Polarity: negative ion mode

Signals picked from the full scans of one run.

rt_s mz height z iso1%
331 501.164 2.4e2 - -
331 647.268 2.3e2 - -
331 535.314 1.3e2 - -
331 257.132 1.1e2 - -
332 631.245 4.4e2 1 26
332 805.298 3.0e2 1 48
332 492.183 1.4e2 - -
332 301.122 8.9e1 - -
332 662.255 8.0e1 - -
333 587.254 2.5e2 1 44
336 821.326 3.7e2 1 44
336 837.319 1.1e2 1 56
337 924.333 1.1e2 1 79
338 954.348 1.3e2 1 44
339 454.201 4.5e2 1 30
339 498.189 1.0e2 1 41
339 615.257 6.3e1 - -
340 543.173 2.4e2 - -
340 427.172 1.0e2 - -
340 825.311 8.4e1 - -
340 779.299 7.3e1 - -
341 543.177 2.7e2 - -
341 795.296 1.7e2 - -
341 457.208 8.1e1 - -
341 811.301 7.4e1 - -
341 727.162 6.4e1 - -
342 601.268 3.1e3 1 41
342 619.283 4.1e2 - -
342 1089.457 2.1e2 - -
342 1091.477 1.8e2 - -
342 588.167 1.5e2 - -
342 557.118 1.3e2 - -
342 618.272 1.0e2 - -
342 1156.403 9.8e1 - -
342 599.250 8.8e1 - -
342 745.291 7.1e1 - -
342 467.199 6.5e1 - -
343 647.274 1.2e4 1 30
343 603.285 4.0e3 1 43
343 1103.483 2.5e3 1 61
